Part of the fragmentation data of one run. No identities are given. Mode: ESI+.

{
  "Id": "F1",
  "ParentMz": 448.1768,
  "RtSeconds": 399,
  "mass_to_charge": [135.085, 136.041, 144.938, 157.101, 163.017, 168.997, 173.130, 185.130, 187.038, 191.145, 201.163, 213.170, 227.109, 249.110, 253.041, 255.207, 264.128, 265.210, 283.173, 300.055, 343.162, 380.247, 381.320, 404.129, 404.186, 405.125, 405.193, 448.176],
  "ab": [7, 5, 4, 4, 4, 7, 25, 4, 4, 17, 4, 5, 9, 5, 4, 9, 5, 5, 7, 14, 5, 5, 5, 6, 59, 4, 23, 100]
}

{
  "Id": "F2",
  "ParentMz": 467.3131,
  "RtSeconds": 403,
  "mass_to_charge": [129.034, 131.085, 147.081, 159.110, 167.996, 222.150, 283.202, 295.065, 302.106, 310.803, 339.167, 340.155, 343.220, 353.123, 373.159, 375.193, 377.093, 393.188, 394.201, 406.948, 407.247, 411.204, 412.187, 445.241, 451.261, 453.837, 464.297, 467.314],
  "ab": [7, 4, 8, 6, 7, 5, 7, 3, 6, 5, 10, 5, 6, 6, 3, 4, 5, 5, 7, 5, 5, 3, 5, 4, 6, 3, 6, 100]
}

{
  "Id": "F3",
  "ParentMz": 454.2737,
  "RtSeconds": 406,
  "mass_to_charge": [161.099, 168.999, 213.088, 239.141, 240.130, 245.301, 273.104, 324.255, 329.144, 339.151, 341.235, 356.259, 393.192, 397.308, 413.259, 416.855, 419.189, 427.301],
  "ab": [29, 3, 7, 100, 11, 3, 10, 8, 3, 5, 5, 3, 7, 7, 7, 5, 6, 6]
}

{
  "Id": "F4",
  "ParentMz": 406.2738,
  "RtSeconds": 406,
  "mass_to_charge": [105.075, 135.049, 135.972, 139.046, 145.102, 159.111, 161.096, 191.141, 192.147, 193.100, 209.137, 217.187, 224.111, 232.106, 239.141, 240.148, 277.129, 302.214, 306.280, 313.168, 320.686, 323.213, 329.103, 345.227, 350.191, 359.118],
  "ab": [7, 12, 3, 7, 5, 5, 23, 100, 20, 3, 10, 3, 9, 14, 45, 12, 9, 7, 9, 5, 3, 7, 6, 7, 4, 10]
}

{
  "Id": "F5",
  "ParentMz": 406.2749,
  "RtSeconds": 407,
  "mass_to_charge": [105.069, 161.097, 161.131, 175.106, 191.143, 191.245, 192.144, 216.973, 223.116, 237.087, 239.144, 240.141, 246.181, 260.139, 268.136, 285.172, 292.885, 298.042, 299.053, 311.207, 317.098, 327.165, 345.170, 347.225, 369.163, 388.301],
  "ab": [7, 16, 16, 6, 100, 2, 6, 3, 8, 5, 42, 10, 4, 7, 8, 6, 9, 6, 5, 6, 6, 8, 8, 7, 4, 6]
}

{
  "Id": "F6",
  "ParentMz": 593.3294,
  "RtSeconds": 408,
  "mass_to_charge": [115.961, 123.115, 133.083, 135.072, 151.075, 175.911, 178.098, 190.165, 213.058, 222.017, 224.098, 246.052, 284.264, 292.254, 306.138, 320.297, 324.150, 339.047, 343.822, 385.149, 413.272, 447.076, 453.352, 477.230, 481.249, 531.296, 561.318, 593.332],
  "ab": [21, 16, 10, 17, 11, 17, 11, 15, 10, 9, 17, 14, 14, 11, 11, 15, 12, 10, 13, 11, 11, 10, 11, 10, 10, 11, 16, 100]
}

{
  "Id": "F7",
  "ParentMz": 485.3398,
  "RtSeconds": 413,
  "mass_to_charge": [99.075, 117.089, 167.036, 173.107, 185.130, 212.072, 229.093, 253.024, 254.200, 271.175, 290.199, 301.219, 313.208, 314.202, 320.757, 326.183, 331.217, 343.144, 356.223, 375.933, 389.109, 389.244, 390.237, 423.292, 436.701, 445.303, 464.298, 477.295],
  "ab": [33, 69, 34, 53, 38, 34, 38, 32, 39, 39, 33, 32, 74, 52, 31, 43, 46, 49, 30, 42, 31, 100, 65, 30, 49, 48, 34, 37]
}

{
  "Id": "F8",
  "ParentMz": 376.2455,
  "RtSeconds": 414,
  "mass_to_charge": [136.107, 143.089, 155.115, 169.051, 191.060, 204.101, 205.096, 206.108, 264.078, 264.120, 301.064, 316.224, 334.194, 339.163, 358.183, 359.177, 374.296, 374.359, 376.250],
  "ab": [6, 5, 6, 5, 5, 5, 8, 7, 4, 35, 4, 30, 5, 14, 5, 5, 5, 4, 100]
}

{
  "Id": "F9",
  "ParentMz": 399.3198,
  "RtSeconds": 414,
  "mass_to_charge": [115.958, 119.947, 133.964, 159.115, 165.088, 189.026, 191.145, 202.108, 205.068, 208.062, 223.148, 230.111, 243.946, 262.974, 266.104, 269.928, 270.002, 296.195, 311.127, 329.963, 335.167, 341.174, 357.152, 359.196, 369.291, 375.170, 391.134, 399.315],
  "ab": [9, 8, 7, 6, 7, 6, 11, 7, 11, 8, 6, 8, 9, 6, 7, 6, 9, 7, 7, 7, 10, 15, 17, 7, 12, 25, 8, 100]
}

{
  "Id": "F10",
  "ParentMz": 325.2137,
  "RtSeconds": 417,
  "mass_to_charge": [114.089, 146.045, 155.036, 184.213, 186.224, 189.119, 207.141, 232.113, 262.125, 270.153, 315.112],
  "ab": [36, 27, 41, 26, 100, 28, 31, 36, 50, 47, 41]
}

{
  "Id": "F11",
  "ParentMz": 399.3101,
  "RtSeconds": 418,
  "mass_to_charge": [111.044, 119.086, 126.958, 131.084, 143.083, 165.061, 167.934, 201.963, 206.955, 223.159, 228.898, 229.047, 229.083, 259.061, 278.958, 315.142, 319.066, 339.180, 341.178, 343.190, 355.202, 357.148, 357.987, 358.161, 359.144, 367.183, 397.230, 399.308],
  "ab": [5, 5, 6, 4, 7, 8, 6, 5, 6, 4, 5, 7, 6, 4, 9, 5, 6, 8, 33, 5, 5, 7, 5, 7, 5, 6, 5, 100]
}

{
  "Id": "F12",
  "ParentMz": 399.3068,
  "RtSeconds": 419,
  "mass_to_charge": [95.085, 113.964, 115.959, 116.972, 135.087, 168.004, 205.124, 207.037, 233.049, 273.218, 312.156, 313.142, 323.140, 332.934, 341.185, 342.178, 343.215, 357.154, 359.188, 375.117, 375.167, 376.943, 377.210, 379.166, 379.421, 395.967, 396.387, 399.305],
  "ab": [12, 8, 12, 10, 10, 8, 9, 9, 8, 8, 10, 7, 7, 9, 10, 6, 10, 25, 11, 6, 34, 6, 7, 10, 9, 7, 6, 100]
}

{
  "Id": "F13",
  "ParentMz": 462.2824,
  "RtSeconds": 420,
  "mass_to_charge": [123.132, 135.081, 148.109, 153.087, 162.127, 163.110, 175.068, 181.118, 190.123, 206.119, 208.134, 211.092, 216.061, 226.151, 230.118, 231.119, 250.168, 257.231, 290.135, 300.156, 342.252, 347.193, 350.156, 360.191, 402.263, 403.289, 459.361, 462.278],
  "ab": [13, 12, 12, 15, 14, 11, 16, 12, 23, 12, 28, 14, 15, 14, 15, 11, 12, 11, 25, 10, 22, 10, 16, 11, 73, 13, 10, 100]
}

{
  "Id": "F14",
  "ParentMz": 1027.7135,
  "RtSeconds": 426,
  "mass_to_charge": [115.077, 117.092, 234.162, 272.159, 308.129, 347.202, 349.272, 392.210, 409.176, 423.025, 467.123, 482.307, 547.481, 587.244, 595.351, 598.358, 609.254, 665.374, 666.409, 727.405, 793.359, 812.332, 984.557, 1009.038, 1022.738, 1024.567, 1025.528, 1027.706],
  "ab": [4, 5, 4, 3, 2, 4, 4, 4, 3, 4, 2, 2, 4, 2, 2, 4, 2, 2, 2, 4, 2, 2, 3, 4, 2, 3, 4, 100]
}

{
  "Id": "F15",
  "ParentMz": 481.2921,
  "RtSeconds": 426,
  "mass_to_charge": [125.083, 149.059, 151.037, 155.087, 192.951, 225.038, 245.191, 265.090, 287.079, 300.063, 311.118, 329.087, 341.228, 344.132, 350.269, 355.223, 356.228, 357.232, 375.244, 376.790, 377.193, 385.089, 389.811, 399.154, 400.254, 423.229, 478.316, 481.292],
  "ab": [5, 4, 4, 3, 3, 3, 4, 3, 4, 3, 3, 3, 4, 3, 5, 73, 10, 4, 3, 3, 3, 4, 3, 3, 5, 3, 3, 100]
}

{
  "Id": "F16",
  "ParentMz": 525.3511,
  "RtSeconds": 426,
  "mass_to_charge": [97.102, 138.137, 164.027, 174.124, 181.095, 186.023, 189.136, 198.105, 203.104, 313.189, 314.171, 332.155, 333.106, 333.162, 351.280, 352.167, 359.199, 409.316, 447.168, 447.303, 464.277, 469.190, 481.146, 482.326, 500.803, 522.343, 523.250, 525.351],
  "ab": [4, 4, 4, 3, 5, 3, 3, 4, 3, 3, 3, 3, 3, 3, 7, 3, 3, 3, 3, 4, 5, 3, 2, 6, 3, 6, 3, 100]
}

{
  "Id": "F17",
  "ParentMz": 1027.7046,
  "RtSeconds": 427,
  "mass_to_charge": [209.119, 233.171, 299.178, 363.159, 386.860, 390.202, 435.197, 446.978, 481.304, 483.161, 483.254, 497.521, 529.217, 580.203, 643.404, 658.236, 661.414, 665.388, 666.187, 666.384, 684.392, 723.310, 727.476, 837.552, 899.193, 965.457, 1023.481, 1027.702],
  "ab": [8, 5, 6, 5, 5, 6, 5, 5, 10, 4, 8, 5, 6, 5, 6, 5, 5, 8, 5, 5, 6, 5, 8, 5, 5, 5, 5, 100]
}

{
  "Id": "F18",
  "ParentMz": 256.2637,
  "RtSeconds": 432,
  "mass_to_charge": [95.088, 102.091, 114.088, 116.105, 120.090, 130.124, 131.089, 132.088, 133.094, 139.110, 144.139, 145.085, 159.113, 160.110, 167.061, 173.124, 174.085, 175.145, 185.136, 187.143, 198.101, 200.198, 201.177],
  "ab": [72, 71, 58, 53, 66, 43, 68, 27, 53, 50, 54, 100, 58, 34, 59, 47, 50, 81, 47, 32, 21, 59, 68]
}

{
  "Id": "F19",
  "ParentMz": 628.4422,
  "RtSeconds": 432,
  "mass_to_charge": [325.214, 325.283, 326.217, 327.229, 343.223, 626.034],
  "ab": [100, 2, 27, 19, 5, 2]
}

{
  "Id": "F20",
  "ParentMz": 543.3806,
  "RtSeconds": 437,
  "mass_to_charge": [99.078, 115.073, 117.069, 117.092, 139.064, 175.130, 197.116, 233.171, 255.154, 313.171, 313.199, 314.204, 331.214, 371.166, 371.235, 372.242, 387.225, 389.250, 390.260, 429.280, 447.293, 448.294, 450.873, 480.199, 483.333, 503.316, 505.329, 526.863],
  "ab": [38, 16, 12, 70, 14, 49, 14, 26, 21, 13, 51, 27, 34, 14, 17, 14, 12, 86, 14, 13, 100, 14, 12, 13, 11, 18, 59, 13]
}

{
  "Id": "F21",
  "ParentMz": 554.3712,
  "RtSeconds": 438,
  "mass_to_charge": [102.065, 118.092, 167.986, 175.127, 204.088, 233.175, 247.105, 255.140, 283.260, 301.048, 308.153, 340.330, 388.230, 389.248, 395.236, 413.209, 457.102, 462.197, 477.395, 497.278, 497.323, 498.283, 499.306, 503.287, 505.327, 515.011, 551.347, 554.371],
  "ab": [2, 2, 1, 2, 2, 1, 1, 1, 2, 2, 2, 3, 2, 3, 2, 2, 1, 1, 2, 3, 2, 2, 1, 1, 4, 1, 1, 100]
}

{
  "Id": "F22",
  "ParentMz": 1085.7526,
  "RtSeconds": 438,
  "mass_to_charge": [117.095, 177.143, 264.076, 275.203, 333.238, 355.238, 377.238, 402.282, 423.108, 456.246, 462.257, 527.205, 531.741, 553.166, 577.519, 630.320, 647.406, 664.578, 666.637, 668.654, 708.422, 714.511, 810.562, 1045.069, 1065.490, 1076.729, 1081.608, 1085.745],
  "ab": [6, 4, 5, 5, 5, 5, 6, 5, 4, 4, 6, 5, 5, 5, 4, 6, 5, 4, 22, 5, 4, 4, 5, 4, 4, 4, 4, 100]
}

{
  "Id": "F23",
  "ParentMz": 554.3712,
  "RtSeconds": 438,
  "mass_to_charge": [99.082, 117.083, 175.132, 176.156, 178.117, 184.070, 189.126, 201.168, 226.950, 236.143, 304.143, 311.318, 331.204, 340.317, 341.328, 342.327, 354.265, 389.241, 445.282, 447.292, 448.285, 456.363, 495.294, 497.287, 505.350, 536.252, 551.363, 554.372],
  "ab": [2, 2, 2, 2, 2, 2, 2, 2, 2, 2, 2, 2, 2, 3, 2, 2, 2, 4, 2, 2, 2, 2, 2, 3, 2, 2, 2, 100]
}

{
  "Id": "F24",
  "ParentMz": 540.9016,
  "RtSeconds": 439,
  "mass_to_charge": [99.081, 117.091, 157.119, 175.133, 197.119, 233.178, 235.107, 255.163, 273.103, 273.128, 331.206, 337.204, 357.244, 371.244, 376.326, 389.250, 390.261, 429.285, 445.287, 447.292, 448.296, 465.313, 481.291, 482.296, 499.197, 503.322, 505.335, 506.340],
  "ab": [30, 30, 19, 36, 15, 12, 14, 27, 12, 13, 37, 16, 14, 34, 17, 98, 23, 13, 18, 77, 16, 15, 100, 34, 14, 15, 53, 21]
}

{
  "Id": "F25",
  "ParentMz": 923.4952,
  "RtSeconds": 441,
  "mass_to_charge": [113.096, 167.049, 175.163, 177.131, 201.986, 205.135, 226.964, 229.148, 255.158, 301.103, 301.204, 326.017, 355.214, 356.652, 402.238, 418.198, 445.243, 451.303, 466.425, 481.296, 482.302, 497.276, 593.224, 629.427, 657.439, 855.144, 868.516, 923.498],
  "ab": [2, 1, 2, 2, 1, 1, 1, 1, 1, 2, 1, 1, 1, 1, 2, 1, 2, 2, 1, 13, 4, 3, 1, 1, 2, 2, 1, 100]
}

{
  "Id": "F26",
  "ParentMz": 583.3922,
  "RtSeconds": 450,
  "mass_to_charge": [101.097, 118.060, 118.092, 144.999, 181.123, 211.134, 253.110, 259.238, 273.163, 283.125, 291.231, 331.134, 331.210, 334.182, 335.155, 371.239, 389.253, 429.279, 447.281, 448.298, 455.993, 470.270, 479.459, 505.336, 545.376, 558.016, 563.369, 583.389],
  "ab": [1, 1, 2, 1, 1, 1, 2, 2, 1, 1, 1, 1, 4, 1, 1, 1, 2, 1, 4, 3, 1, 2, 1, 6, 1, 1, 3, 100]
}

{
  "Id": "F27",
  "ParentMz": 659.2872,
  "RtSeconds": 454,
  "mass_to_charge": [133.090, 165.039, 217.112, 244.173, 301.953, 323.181, 334.316, 337.216, 356.073, 358.215, 391.161, 423.289, 428.854, 491.900, 516.319, 525.185, 527.182, 530.285, 538.289, 542.215, 575.158, 578.528, 583.246, 583.288, 583.353, 639.328, 647.856, 659.287],
  "ab": [1, 1, 1, 1, 2, 1, 1, 1, 1, 1, 2, 1, 1, 1, 1, 2, 2, 1, 1, 1, 1, 1, 3, 1, 1, 1, 1, 100]
}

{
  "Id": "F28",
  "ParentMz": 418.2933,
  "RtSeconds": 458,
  "mass_to_charge": [95.083, 105.065, 129.067, 143.085, 145.104, 167.995, 169.060, 172.002, 175.110, 187.075, 197.092, 207.102, 215.066, 232.164, 244.180, 260.023, 261.018, 297.071, 297.216, 304.164, 306.165, 314.200, 316.076, 329.120, 338.211, 364.082, 365.084, 418.290],
  "ab": [12, 10, 7, 11, 11, 18, 9, 13, 20, 10, 17, 9, 8, 8, 8, 16, 9, 12, 6, 22, 26, 10, 12, 9, 7, 31, 13, 100]
}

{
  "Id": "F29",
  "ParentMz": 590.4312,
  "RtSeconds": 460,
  "mass_to_charge": [99.081, 115.078, 117.040, 117.090, 135.078, 157.129, 175.134, 203.070, 205.045, 223.137, 233.175, 234.147, 251.191, 262.141, 271.208, 280.152, 291.215, 302.158, 309.218, 318.213, 418.223, 456.317, 458.809, 528.350, 530.341, 531.348, 532.349, 588.354],
  "ab": [20, 34, 16, 37, 17, 49, 52, 17, 17, 16, 36, 27, 20, 22, 17, 23, 17, 19, 28, 19, 25, 16, 17, 19, 100, 42, 23, 44]
}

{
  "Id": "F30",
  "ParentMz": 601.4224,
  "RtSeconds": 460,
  "mass_to_charge": [108.093, 117.091, 157.122, 175.133, 233.168, 255.158, 291.218, 313.196, 331.210, 371.243, 372.241, 389.248, 390.257, 429.282, 442.346, 445.277, 447.295, 448.304, 491.265, 503.319, 505.332, 506.337, 543.367, 561.364, 562.375, 563.372, 581.328, 585.401],
  "ab": [10, 39, 24, 40, 13, 22, 15, 15, 21, 11, 10, 52, 12, 17, 13, 11, 100, 39, 16, 18, 37, 17, 17, 19, 16, 40, 15, 12]
}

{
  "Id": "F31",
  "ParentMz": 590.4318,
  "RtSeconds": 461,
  "mass_to_charge": [97.098, 99.083, 108.086, 115.076, 117.090, 147.116, 157.123, 175.131, 188.089, 227.109, 233.174, 240.189, 244.129, 245.103, 268.111, 280.140, 282.150, 309.229, 310.238, 336.217, 367.269, 530.341, 531.355, 574.276, 587.375, 587.421, 588.345, 588.428],
  "ab": [16, 65, 31, 31, 100, 17, 53, 89, 16, 15, 60, 17, 18, 16, 21, 16, 16, 22, 21, 25, 25, 68, 22, 22, 33, 56, 15, 41]
}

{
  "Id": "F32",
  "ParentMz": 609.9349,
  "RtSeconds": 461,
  "mass_to_charge": [99.079, 115.072, 117.090, 167.981, 168.998, 175.133, 186.125, 209.119, 244.169, 283.261, 308.229, 313.198, 331.210, 332.219, 371.249, 389.254, 429.289, 436.928, 445.260, 447.301, 505.329, 506.341, 521.202, 561.391, 563.373, 579.995, 593.476, 607.344],
  "ab": [25, 52, 100, 29, 45, 39, 26, 25, 37, 29, 24, 51, 79, 41, 25, 92, 35, 26, 26, 71, 24, 34, 33, 30, 37, 29, 27, 90]
}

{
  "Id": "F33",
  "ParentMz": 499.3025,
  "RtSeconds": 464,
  "mass_to_charge": [117.057, 167.992, 169.122, 199.996, 207.985, 225.124, 245.113, 247.214, 271.099, 274.985, 283.118, 323.199, 326.881, 333.200, 335.216, 336.216, 341.982, 356.222, 356.293, 371.248, 387.223, 399.131, 432.210, 456.235, 459.286, 496.309, 497.310, 499.300],
  "ab": [1, 4, 1, 2, 1, 1, 1, 2, 1, 1, 1, 1, 1, 1, 7, 2, 1, 1, 1, 1, 3, 1, 1, 1, 1, 2, 2, 100]
}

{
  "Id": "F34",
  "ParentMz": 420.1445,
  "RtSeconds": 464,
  "mass_to_charge": [105.069, 105.129, 106.068, 126.091, 135.121, 149.970, 167.996, 169.103, 182.079, 184.087, 191.141, 195.071, 197.124, 207.095, 209.986, 211.115, 221.223, 225.164, 253.130, 253.158, 260.018, 260.050, 299.198, 316.085, 364.083, 365.083, 366.075, 367.096],
  "ab": [100, 8, 10, 8, 7, 5, 43, 6, 7, 6, 5, 6, 5, 5, 6, 7, 7, 12, 6, 19, 13, 7, 6, 19, 38, 6, 5, 5]
}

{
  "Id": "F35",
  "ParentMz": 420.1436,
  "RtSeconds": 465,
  "mass_to_charge": [105.068, 106.076, 117.066, 123.120, 135.116, 146.192, 149.091, 157.097, 166.161, 167.974, 167.998, 183.115, 197.098, 220.179, 232.058, 239.158, 253.129, 253.166, 260.020, 309.215, 316.092, 317.227, 318.095, 321.137, 328.325, 364.096, 380.361, 418.304],
  "ab": [51, 13, 13, 13, 21, 25, 16, 16, 15, 16, 100, 25, 26, 16, 12, 13, 19, 31, 20, 13, 19, 17, 16, 16, 17, 46, 16, 14]
}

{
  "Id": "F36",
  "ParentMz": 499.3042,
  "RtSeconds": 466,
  "mass_to_charge": [153.111, 167.098, 178.129, 183.066, 201.143, 201.163, 221.072, 240.086, 247.037, 253.172, 253.194, 255.215, 294.989, 295.207, 308.300, 324.096, 332.284, 335.219, 339.213, 339.253, 343.194, 363.413, 372.229, 387.226, 390.228, 417.262, 497.308, 499.308],
  "ab": [10, 11, 15, 19, 13, 12, 16, 12, 13, 11, 9, 14, 10, 12, 23, 10, 12, 23, 14, 13, 9, 13, 8, 31, 11, 13, 10, 100]
}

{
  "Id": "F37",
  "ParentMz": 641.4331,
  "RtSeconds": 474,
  "mass_to_charge": [117.095, 123.113, 157.101, 165.061, 175.135, 177.091, 186.137, 206.147, 236.173, 289.178, 319.193, 331.209, 332.307, 333.289, 389.220, 441.322, 447.293, 455.175, 503.308, 505.335, 524.748, 546.269, 561.350, 563.367, 622.422, 639.357, 639.441, 641.433],
  "ab": [2, 1, 3, 1, 2, 2, 2, 2, 1, 1, 2, 4, 2, 2, 3, 1, 6, 1, 3, 2, 1, 1, 1, 1, 2, 1, 2, 100]
}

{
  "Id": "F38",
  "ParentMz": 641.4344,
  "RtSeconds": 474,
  "mass_to_charge": [115.071, 117.094, 148.071, 166.082, 175.136, 186.122, 187.115, 226.112, 260.129, 265.064, 294.214, 295.117, 305.152, 332.289, 367.225, 389.125, 389.247, 392.703, 446.279, 447.283, 472.160, 474.362, 506.329, 536.191, 545.374, 564.375, 582.288, 641.435],
  "ab": [2, 1, 2, 1, 3, 2, 1, 1, 1, 1, 2, 1, 2, 2, 1, 1, 3, 2, 1, 6, 2, 1, 2, 1, 1, 3, 1, 100]
}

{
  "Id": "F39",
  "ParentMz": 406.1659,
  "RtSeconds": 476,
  "mass_to_charge": [105.034, 109.102, 132.099, 155.089, 161.044, 161.099, 163.081, 167.994, 170.070, 175.114, 181.098, 182.111, 184.117, 189.091, 193.099, 198.133, 199.115, 201.099, 224.151, 227.101, 232.140, 239.182, 240.190, 241.120, 255.137, 257.136, 374.182, 406.169],
  "ab": [13, 16, 9, 44, 9, 10, 8, 100, 10, 9, 9, 9, 8, 7, 8, 10, 20, 12, 9, 7, 28, 58, 8, 9, 10, 15, 8, 11]
}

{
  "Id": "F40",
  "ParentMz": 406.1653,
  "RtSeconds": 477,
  "mass_to_charge": [109.099, 135.114, 155.019, 155.084, 159.044, 167.995, 169.984, 171.013, 173.075, 189.089, 199.108, 203.113, 208.989, 232.130, 236.957, 239.184, 240.182, 265.162, 292.981, 295.146, 296.157, 305.199, 377.243, 404.271],
  "ab": [25, 15, 9, 51, 14, 100, 15, 16, 14, 18, 8, 10, 16, 9, 14, 14, 25, 12, 13, 24, 13, 9, 5, 9]
}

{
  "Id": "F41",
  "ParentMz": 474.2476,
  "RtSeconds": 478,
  "mass_to_charge": [98.008, 102.090, 119.083, 123.119, 126.073, 145.108, 147.116, 152.018, 167.997, 173.139, 174.141, 175.113, 176.118, 184.885, 191.142, 192.149, 217.160, 225.133, 227.131, 242.116, 251.041, 315.236, 365.188, 369.319, 394.164, 418.179, 419.181, 471.435],
  "ab": [6, 12, 10, 6, 9, 13, 7, 12, 13, 15, 6, 11, 9, 6, 100, 13, 7, 6, 6, 6, 7, 9, 8, 7, 6, 71, 11, 9]
}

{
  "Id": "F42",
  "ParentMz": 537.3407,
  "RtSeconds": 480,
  "mass_to_charge": [121.065, 148.079, 149.058, 177.051, 193.053, 195.064, 211.067, 213.072, 213.119, 214.074, 237.111, 243.148, 278.143, 280.129, 285.152, 365.192, 377.189, 421.246, 423.216, 424.206, 425.218, 477.314, 478.322, 481.319, 535.318, 535.356, 535.379, 537.345],
  "ab": [12, 12, 18, 25, 25, 43, 13, 27, 12, 15, 12, 15, 14, 15, 14, 36, 12, 17, 22, 24, 16, 31, 15, 13, 25, 13, 13, 100]
}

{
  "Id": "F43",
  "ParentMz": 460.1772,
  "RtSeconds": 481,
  "mass_to_charge": [123.119, 135.085, 145.067, 169.004, 189.111, 201.148, 209.134, 210.101, 210.135, 215.125, 221.096, 222.110, 237.093, 237.126, 238.132, 246.132, 247.173, 279.196, 293.192, 294.205, 356.112, 364.159, 404.303, 407.261, 429.323, 437.281, 457.341, 460.176],
  "ab": [6, 6, 7, 5, 5, 5, 28, 8, 11, 5, 6, 7, 8, 100, 28, 5, 5, 6, 37, 5, 24, 5, 6, 5, 5, 5, 6, 5]
}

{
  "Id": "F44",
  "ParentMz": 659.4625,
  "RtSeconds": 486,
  "mass_to_charge": [99.082, 117.093, 157.084, 167.996, 175.133, 193.131, 225.101, 233.175, 255.156, 313.137, 331.209, 343.209, 349.282, 368.200, 389.253, 390.250, 422.324, 447.293, 448.295, 505.331, 506.340, 561.368, 563.386, 564.386, 565.373, 619.396, 621.416, 657.405],
  "ab": [29, 28, 18, 19, 45, 20, 17, 24, 22, 18, 48, 37, 19, 32, 65, 19, 16, 100, 19, 56, 45, 21, 58, 25, 18, 17, 52, 36]
}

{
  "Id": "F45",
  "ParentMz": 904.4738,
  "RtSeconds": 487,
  "mass_to_charge": [102.087, 146.980, 165.163, 207.175, 251.131, 255.140, 256.931, 289.992, 301.205, 303.984, 305.906, 305.981, 306.983, 311.271, 463.195, 481.218, 509.133, 550.210, 566.279, 577.507, 590.424, 603.529, 609.313, 621.473, 797.327, 802.533, 901.479, 904.486],
  "ab": [5, 4, 4, 5, 5, 4, 4, 4, 4, 10, 4, 100, 23, 5, 5, 4, 4, 4, 4, 4, 4, 6, 4, 6, 4, 4, 4, 36]
}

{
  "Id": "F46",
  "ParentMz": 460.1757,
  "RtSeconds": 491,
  "mass_to_charge": [134.102, 139.036, 145.101, 159.061, 161.093, 161.129, 188.113, 189.128, 190.126, 192.089, 194.104, 197.095, 209.096, 220.120, 223.111, 237.124, 237.167, 238.134, 284.998, 300.050, 348.050, 349.041, 377.349, 404.113, 405.118, 406.112, 458.336, 460.171],
  "ab": [11, 10, 16, 13, 8, 8, 8, 88, 8, 9, 12, 24, 12, 8, 11, 100, 9, 37, 9, 13, 11, 9, 8, 43, 16, 9, 10, 15]
}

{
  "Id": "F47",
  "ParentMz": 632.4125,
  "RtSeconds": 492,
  "mass_to_charge": [165.092, 169.048, 175.077, 184.059, 203.093, 211.098, 216.145, 234.146, 244.131, 266.138, 290.101, 290.136, 293.175, 293.279, 306.135, 308.151, 363.220, 382.219, 459.374, 460.298, 461.269, 467.319, 520.275, 570.368, 572.400, 573.398, 630.388, 632.411],
  "ab": [4, 4, 6, 5, 4, 18, 5, 8, 8, 14, 5, 13, 9, 5, 6, 19, 5, 5, 5, 7, 8, 4, 6, 6, 15, 12, 17, 100]
}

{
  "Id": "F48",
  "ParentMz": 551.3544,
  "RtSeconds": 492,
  "mass_to_charge": [137.064, 149.098, 165.052, 167.070, 183.063, 185.087, 193.093, 201.081, 211.094, 225.051, 234.156, 243.091, 249.162, 264.236, 267.081, 276.197, 305.119, 377.195, 379.199, 404.195, 439.212, 489.311, 491.328, 492.336, 509.271, 534.352, 549.346, 551.362],
  "ab": [14, 7, 6, 11, 11, 11, 9, 14, 6, 7, 7, 12, 6, 6, 9, 6, 6, 19, 8, 7, 7, 24, 6, 11, 6, 6, 13, 100]
}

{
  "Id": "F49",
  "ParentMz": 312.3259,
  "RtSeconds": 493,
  "mass_to_charge": [95.088, 97.067, 116.107, 166.982, 168.001, 168.875, 172.123, 184.170, 228.239, 256.260, 291.167, 310.306, 312.322],
  "ab": [7, 3, 8, 6, 5, 7, 4, 6, 4, 5, 5, 12, 100]
}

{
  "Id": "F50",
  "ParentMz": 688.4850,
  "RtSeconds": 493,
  "mass_to_charge": [115.074, 117.088, 157.102, 174.968, 175.135, 184.072, 186.121, 206.194, 215.162, 233.173, 244.161, 255.160, 331.209, 332.210, 387.232, 389.243, 390.255, 445.278, 447.294, 469.305, 505.339, 528.495, 563.379, 564.370, 619.415, 621.421, 679.462, 680.474],
  "ab": [14, 31, 16, 14, 37, 44, 39, 36, 14, 61, 16, 31, 39, 20, 28, 55, 19, 27, 67, 14, 100, 24, 60, 34, 17, 41, 40, 21]
}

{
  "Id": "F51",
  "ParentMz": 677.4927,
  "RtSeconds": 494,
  "mass_to_charge": [108.084, 117.088, 137.102, 149.133, 175.135, 182.082, 204.149, 221.077, 233.173, 247.128, 257.117, 265.153, 275.127, 309.226, 312.120, 367.276, 381.190, 407.188, 491.367, 504.305, 516.499, 534.524, 568.421, 569.422, 604.392, 674.472, 675.383, 675.419],
  "ab": [18, 61, 50, 22, 100, 24, 22, 21, 31, 26, 39, 22, 18, 53, 44, 21, 22, 23, 18, 23, 22, 24, 21, 24, 24, 62, 24, 28]
}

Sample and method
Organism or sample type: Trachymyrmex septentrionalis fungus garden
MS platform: maXis
Latitude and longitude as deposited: 33.08 N, 81.77 W
Extract: dichloromethane-methanol 2:1
Material: fungus garden
Method: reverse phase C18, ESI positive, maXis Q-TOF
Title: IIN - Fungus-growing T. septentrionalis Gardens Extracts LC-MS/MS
